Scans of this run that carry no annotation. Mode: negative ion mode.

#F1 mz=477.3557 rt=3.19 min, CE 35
strong (>30%): 260.0304 410.4692 365.3813 398.0416 201.9846 173.2085 123.1121

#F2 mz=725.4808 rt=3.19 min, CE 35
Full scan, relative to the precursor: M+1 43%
strong (>30%): 281.2471 265.1905 256.0583 128.9949

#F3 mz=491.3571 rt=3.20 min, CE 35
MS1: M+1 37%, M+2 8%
strong (>30%): 158.9743 115.9202 462.9359 89.0237 177.8864 304.0942 123.9078 285.9521 83.0204

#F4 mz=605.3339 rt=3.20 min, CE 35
strong (>30%): 100.9330 112.9849 158.9745 248.9582
medium (5-30%): 248.8983 115.9201 360.3343 274.2263 95.1147 114.9744 238.2494

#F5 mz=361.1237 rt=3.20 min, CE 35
strong (>30%): 61.9878
medium (5-30%): 66.9570 141.8951 66.9590 82.0728

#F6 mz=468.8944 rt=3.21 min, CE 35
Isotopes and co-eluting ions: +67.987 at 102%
strong (>30%): 112.9850 333.0720 248.9589 248.8981 423.1222 316.8860
medium (5-30%): 444.0017 371.7090 165.9646 415.1324 200.0523 83.0641 183.9902

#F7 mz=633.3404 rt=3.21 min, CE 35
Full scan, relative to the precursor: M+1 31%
strong (>30%): 620.4960 89.1268 178.2152 342.1574

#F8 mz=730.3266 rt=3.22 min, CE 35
strong (>30%): 684.4363 462.2873 552.3378 158.9755 115.9207 594.3831 100.9334
medium (5-30%): 279.6918 255.0981 634.1705 338.9790 203.8667 383.3933

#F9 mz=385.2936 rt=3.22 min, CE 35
strong (>30%): 112.9849 180.9114
medium (5-30%): 248.8986 180.9720 319.9108 79.0856 97.1325 180.9199 318.8101 304.1087 240.2213 123.0501 138.8866 90.9819

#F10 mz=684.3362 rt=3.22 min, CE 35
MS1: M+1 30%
strong (>30%): 112.9848 638.4182 266.0941 123.0502 600.9668
medium (5-30%): 135.0651 221.0249 100.9330 99.0684 99.0471

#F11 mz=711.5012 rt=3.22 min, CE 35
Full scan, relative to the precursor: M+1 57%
strong (>30%): 281.2486 484.0359 235.1652 257.9714 203.9355 201.0495 164.1329 243.9738 372.6503 373.1136

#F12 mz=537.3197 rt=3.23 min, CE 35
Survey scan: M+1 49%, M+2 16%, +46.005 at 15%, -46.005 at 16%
strong (>30%): 459.3246
medium (5-30%): 112.9848 248.8990 173.0461 452.0740 304.3193

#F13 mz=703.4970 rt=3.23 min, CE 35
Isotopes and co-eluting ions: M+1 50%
strong (>30%): 255.2327 158.9760 85.0091 94.9356 307.7072 191.0204 160.0284

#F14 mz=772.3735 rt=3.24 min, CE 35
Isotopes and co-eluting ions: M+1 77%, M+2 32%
strong (>30%): 594.3806 158.9743 115.9198 462.2846 100.9329 726.4761 452.3440
medium (5-30%): 468.2258 499.4785 252.2832 228.9004 317.8177 326.0157 185.0438 158.9572 173.9417 166.0359 114.0886

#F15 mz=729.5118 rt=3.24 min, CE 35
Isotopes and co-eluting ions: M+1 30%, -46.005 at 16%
strong (>30%): 281.2474 163.0611 577.4083 123.1022 197.7950 299.8587 702.8298 231.7858 288.7025 105.0827

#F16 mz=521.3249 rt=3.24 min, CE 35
strong (>30%): 460.2964 112.9849 475.3197 248.8988 248.9588
medium (5-30%): 316.8856 384.8734 180.9118 123.1286 180.9723 249.7668 289.2904 92.9775 92.9704

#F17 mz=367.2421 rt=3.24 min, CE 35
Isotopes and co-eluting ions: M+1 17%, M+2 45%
strong (>30%): 324.0916 296.0968 224.0759
medium (5-30%): 199.0444 156.9978 183.0493 268.0653 106.0656 181.0341 304.2530

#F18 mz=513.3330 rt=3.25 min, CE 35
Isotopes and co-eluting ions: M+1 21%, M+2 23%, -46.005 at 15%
strong (>30%): 123.0308 154.0374 76.9345 320.1333

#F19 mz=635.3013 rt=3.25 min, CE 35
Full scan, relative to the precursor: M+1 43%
strong (>30%): 158.9746 100.9329 115.9200
medium (5-30%): 425.0552 589.7359 110.9927 216.9869 224.1978 82.8909

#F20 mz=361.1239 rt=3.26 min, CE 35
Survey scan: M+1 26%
strong (>30%): 61.9878
medium (5-30%): 218.8675 196.9650 258.7755 188.9897 200.0363 74.0441 163.0489

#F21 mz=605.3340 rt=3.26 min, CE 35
strong (>30%): 100.9330 158.9746 115.9198
medium (5-30%): 112.9852 499.3126 284.7937 155.8204 556.3052 84.0942

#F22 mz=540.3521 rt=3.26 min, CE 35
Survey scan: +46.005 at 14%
strong (>30%): 304.7773 138.9639 91.0495 99.9624 102.8879

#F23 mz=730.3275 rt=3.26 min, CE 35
strong (>30%): 684.4343 552.3404 100.9337 462.2868 594.3844 158.9753 115.9206
medium (5-30%): 158.8377 170.9555 83.0703 250.9289

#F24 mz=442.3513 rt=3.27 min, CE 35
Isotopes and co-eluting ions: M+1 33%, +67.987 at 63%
strong (>30%): 123.0527 301.0935 163.8046 77.9926 285.9621 396.1412 236.1693 379.2374

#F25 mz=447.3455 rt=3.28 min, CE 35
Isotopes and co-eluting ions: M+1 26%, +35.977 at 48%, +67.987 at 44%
strong (>30%): 174.9551 447.3451 151.0756 242.9418 112.9848
medium (5-30%): 68.9951 146.9605 191.0886 442.0035 123.0060 70.0404 217.2243 410.5042 88.9772 123.0190

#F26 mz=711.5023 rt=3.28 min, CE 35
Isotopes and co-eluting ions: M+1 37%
strong (>30%): 281.2465 647.3439 423.8734 328.0055 645.9450 90.0437 374.4176 403.8389

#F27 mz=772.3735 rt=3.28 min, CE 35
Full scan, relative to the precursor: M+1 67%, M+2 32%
strong (>30%): 100.9329 158.9742 594.3795 726.4757 115.9202 462.2832
medium (5-30%): 123.1079 553.5021 604.1041 407.3015 184.1171 213.1410 211.1504 93.9905 106.1150 101.0721 92.0497

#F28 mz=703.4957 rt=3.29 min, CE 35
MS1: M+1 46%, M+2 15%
strong (>30%): 255.2335 123.0590 428.4439 122.9448 123.0539 266.1276 484.4069 465.1081

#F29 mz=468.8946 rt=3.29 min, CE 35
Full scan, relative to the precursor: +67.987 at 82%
strong (>30%): 112.9849 248.8983
medium (5-30%): 333.0711 123.1118 423.1222 254.8822 295.7935 180.9126 252.8607 223.1780 183.9461 326.0415 250.2496

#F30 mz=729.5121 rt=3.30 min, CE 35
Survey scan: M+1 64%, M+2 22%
strong (>30%): 281.2489 167.2156
medium (5-30%): 90.9785 171.2002

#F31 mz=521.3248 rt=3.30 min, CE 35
strong (>30%): 460.2967 475.3202 112.9849 248.8983
medium (5-30%): 316.8868 384.8730 506.1955 344.8155 248.9594 383.8222 101.8752 123.0854 122.9413 78.0861

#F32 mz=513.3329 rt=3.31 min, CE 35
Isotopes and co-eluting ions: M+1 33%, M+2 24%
strong (>30%): 504.6068 250.0560 188.0076 163.1461 133.9814 143.9735 179.0204 146.9114

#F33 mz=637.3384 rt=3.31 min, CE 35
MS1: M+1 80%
strong (>30%): 100.9330 158.9745 115.9199
medium (5-30%): 218.2072 493.8872 249.8157 397.2913 178.1692 341.8254 190.0673 510.7185 82.9842 227.9742

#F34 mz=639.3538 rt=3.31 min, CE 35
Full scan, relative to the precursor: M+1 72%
strong (>30%): 100.9330 158.9745 115.9200
medium (5-30%): 471.0188 416.2875 254.8212 360.4153

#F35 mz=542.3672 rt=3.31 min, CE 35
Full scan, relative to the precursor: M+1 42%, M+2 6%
strong (>30%): 353.7328 374.4628 243.2189 386.9508 128.9493 104.8475

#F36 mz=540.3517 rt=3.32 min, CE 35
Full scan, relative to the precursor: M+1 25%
strong (>30%): 212.8363 114.8775 83.8931 248.0516

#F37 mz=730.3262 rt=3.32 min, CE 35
strong (>30%): 462.2882 684.4366 552.3395 594.3867 158.9755 100.9336
medium (5-30%): 281.2485 283.2641 623.6168 132.8935 235.9704 255.0133

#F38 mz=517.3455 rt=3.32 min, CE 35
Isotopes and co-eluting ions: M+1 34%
strong (>30%): 112.9849 419.3501 244.8862 312.8743
medium (5-30%): 189.7835 470.4756 335.1723 102.9943 291.8870 76.9910 114.9292 157.0396 200.0882 229.8975

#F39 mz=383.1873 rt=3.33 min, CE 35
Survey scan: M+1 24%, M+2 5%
strong (>30%): 383.1875 116.9277
medium (5-30%): 99.9250
weak (<5%): 100.9331 84.9379 339.1982 187.1116 158.1294 359.0590 65.8905 63.8867 131.1025

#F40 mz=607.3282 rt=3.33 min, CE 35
strong (>30%): 100.9331 158.9747 115.9198 193.9740 474.9126 230.2255 417.0352
medium (5-30%): 158.1531 83.0622

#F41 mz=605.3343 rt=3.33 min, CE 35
strong (>30%): 158.9746 100.9330 112.9850
medium (5-30%): 115.9201 436.3851 547.0445 275.1142 262.9156 232.1373 292.8102 253.2522 268.0689

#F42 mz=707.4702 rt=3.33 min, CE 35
strong (>30%): 173.4030
medium (5-30%): 173.4126 156.7107 318.1455 121.4282 194.5458 129.3004 139.9086 159.4843 142.3866 85.8978 142.3524 115.2300

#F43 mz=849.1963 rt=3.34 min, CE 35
strong (>30%): 223.0266 841.0397 788.5907 487.5258 457.3376 415.4226 178.8621 157.1506

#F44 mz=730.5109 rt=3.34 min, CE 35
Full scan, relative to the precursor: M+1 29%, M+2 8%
strong (>30%): 684.4354 552.3387 462.2877 594.3862
medium (5-30%): 283.2644 282.2518 158.9752 281.2493 100.9334 375.2384 115.9204 584.4300 284.2673 656.7039 414.3676 327.8477 123.1535 401.4692

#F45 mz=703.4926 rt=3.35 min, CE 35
strong (>30%): 255.2336
medium (5-30%): 690.4578 428.5042 123.1388 600.6198

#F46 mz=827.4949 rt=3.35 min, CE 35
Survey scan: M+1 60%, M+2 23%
strong (>30%): 158.9743 100.9328 115.9198 446.2704 426.1458 600.9376 549.3054 577.8835 268.8523 561.0844 506.9961 313.0351
medium (5-30%): 554.7650 153.0607 123.1599

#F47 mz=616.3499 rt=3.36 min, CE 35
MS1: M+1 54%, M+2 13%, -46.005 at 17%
strong (>30%): 481.2979 571.3472 283.2629 480.2954
medium (5-30%): 413.2203 284.2660 376.2386 463.2858 174.9550 375.2382 146.9603 155.0192 242.9411 596.3430 483.8141 84.0645 206.1972 496.2827

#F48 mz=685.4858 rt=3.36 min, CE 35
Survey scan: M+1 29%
strong (>30%): 255.2305 413.2191 505.3163 209.1169 174.9542 237.9031 241.0602

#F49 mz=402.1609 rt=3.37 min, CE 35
strong (>30%): 402.1617
medium (5-30%): 366.1852 129.9751 192.1810 396.8303 135.9017 162.9014 200.1524

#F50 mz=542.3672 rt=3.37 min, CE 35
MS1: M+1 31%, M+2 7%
strong (>30%): 78.8978 127.0419 369.3435 513.3361 126.8664

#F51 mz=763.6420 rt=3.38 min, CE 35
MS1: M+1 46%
strong (>30%): 419.3508 627.5179 341.3040 717.5678 137.0598
medium (5-30%): 283.2625 479.3704 193.0858 419.7390 557.3182 540.1557 741.6705 219.0919 287.1550 340.7948 323.2922 151.0751 356.4328

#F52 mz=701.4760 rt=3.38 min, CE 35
strong (>30%): 255.2329 574.0284 499.9099 146.9607 213.0009 313.9589 345.3666 258.3252 216.1482

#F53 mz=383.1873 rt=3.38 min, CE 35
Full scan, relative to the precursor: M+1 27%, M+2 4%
strong (>30%): 383.1876 116.9277
medium (5-30%): 99.9250 100.9329
weak (<5%): 84.9380 115.9199 339.1980 371.1877 353.1768 253.2522 354.1838 365.1772 321.1892

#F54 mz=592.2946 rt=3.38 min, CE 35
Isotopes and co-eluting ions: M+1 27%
strong (>30%): 592.2959 283.2628
medium (5-30%): 548.3073 226.0186 251.9977 266.0136 110.9750 542.5141 460.2513 373.7190 111.0399 315.3906 173.0301 335.7645 434.3550 185.0723 115.0820

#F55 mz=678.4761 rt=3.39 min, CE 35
strong (>30%): 515.0724 553.8330 135.8531 87.1024 355.1825 95.1040

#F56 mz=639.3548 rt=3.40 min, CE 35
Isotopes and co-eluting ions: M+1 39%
strong (>30%): 100.9329 158.9745 115.9200
weak (<5%): 99.9251 447.9185

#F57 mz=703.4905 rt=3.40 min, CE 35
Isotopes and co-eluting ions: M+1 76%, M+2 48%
strong (>30%): 255.2333
medium (5-30%): 272.2260 169.1956 136.8998 116.9688

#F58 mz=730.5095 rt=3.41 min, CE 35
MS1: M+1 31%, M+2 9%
strong (>30%): 684.4354 462.2878 552.3384 594.3852
medium (5-30%): 283.2649 281.2487 284.2678 282.2525 375.2389 100.9333 115.9210 563.2523 302.1013 490.3061
weak (<5%): 91.1189

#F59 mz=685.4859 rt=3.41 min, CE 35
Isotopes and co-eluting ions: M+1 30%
strong (>30%): 255.2311 507.3179 639.4130 174.9553 413.2202
medium (5-30%): 481.2117 499.9762 580.1133

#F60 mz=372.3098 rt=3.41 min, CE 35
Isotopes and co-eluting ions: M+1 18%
strong (>30%): 173.4099 173.4004
medium (5-30%): 160.2488 130.4884 131.2963 150.6363 89.5735 105.0884 72.6069 76.8875 97.2299 72.4369

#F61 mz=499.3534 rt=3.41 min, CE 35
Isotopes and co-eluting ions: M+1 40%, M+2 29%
strong (>30%): 403.3079 75.8751 106.9799 462.2724 175.0185 474.0402 446.7595 151.0454 297.8922 165.0308

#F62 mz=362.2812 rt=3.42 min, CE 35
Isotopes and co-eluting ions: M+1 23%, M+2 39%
strong (>30%): 61.9878 255.2964 348.7689 360.7278

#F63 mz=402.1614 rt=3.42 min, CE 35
strong (>30%): 129.9751 402.1628 364.1386 135.1346 148.8879 275.0555

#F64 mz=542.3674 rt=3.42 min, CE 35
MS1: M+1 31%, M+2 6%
strong (>30%): 408.3172 144.1398 344.2122 173.9168 207.2233 265.9914 71.0351 275.7762 395.8594
medium (5-30%): 289.8701 196.9247

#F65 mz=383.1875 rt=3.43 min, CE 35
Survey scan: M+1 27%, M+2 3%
strong (>30%): 383.1876 116.9277
medium (5-30%): 99.9250 100.9328
weak (<5%): 115.9199 339.1979 84.9380 371.1878 353.1767 253.2531 262.1208 178.8970 79.9576 218.2022 184.2128 78.1098

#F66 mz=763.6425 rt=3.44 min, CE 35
strong (>30%): 627.5175 717.5684 419.3507
medium (5-30%): 341.3038 483.4378 703.5361 438.4095 336.0826 500.7767 263.2424 177.1532 109.9418 135.1022 106.9699
weak (<5%): 93.9014

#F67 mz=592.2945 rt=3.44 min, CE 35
strong (>30%): 592.2938 416.0829 438.9590 96.9489 357.2914 136.0191 236.0404 319.1546 353.7208 283.2631

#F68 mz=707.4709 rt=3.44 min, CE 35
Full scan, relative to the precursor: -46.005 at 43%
strong (>30%): 281.2483 694.1434 336.3976 380.9342 345.1743 352.2879 687.5555 351.1123 261.1659 545.8300 158.9277

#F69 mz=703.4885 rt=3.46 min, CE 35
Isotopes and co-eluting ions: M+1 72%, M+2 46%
strong (>30%): 400.9532 284.2018 96.1017 256.1785 104.0490 283.2650 118.1155

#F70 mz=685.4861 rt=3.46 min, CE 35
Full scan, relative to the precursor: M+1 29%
strong (>30%): 507.3163 255.2315 639.4164 112.9846 493.8928 505.6609 653.9673 177.8768 131.0780 588.7761 474.0283 90.0653
medium (5-30%): 587.3218 155.1899

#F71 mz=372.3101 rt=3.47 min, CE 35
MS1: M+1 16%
strong (>30%): 113.0868 300.9894 163.9109 294.9463 137.1608

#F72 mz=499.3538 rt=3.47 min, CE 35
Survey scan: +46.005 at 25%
strong (>30%): 304.8932 211.0085 93.8745 493.2698 312.3316

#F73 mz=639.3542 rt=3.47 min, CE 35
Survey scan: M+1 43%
strong (>30%): 158.9745 100.9330 115.9200
weak (<5%): 625.5210 249.9411 90.9383 260.7383 173.1574 151.8086 130.9406

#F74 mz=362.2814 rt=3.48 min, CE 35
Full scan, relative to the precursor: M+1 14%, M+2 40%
strong (>30%): 61.9878 209.1073 304.7006 285.0251 170.9855 256.8288

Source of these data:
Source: Homo sapiens
Instrument: Obitrap ID-X Tribrid
Material: tibial bone
Clinical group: deceased body donor
Method: HILIC, negative ESI, metabolomics
Time: 2-10 days (fresh, pre-placement)
Decomposition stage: Fresh
Title: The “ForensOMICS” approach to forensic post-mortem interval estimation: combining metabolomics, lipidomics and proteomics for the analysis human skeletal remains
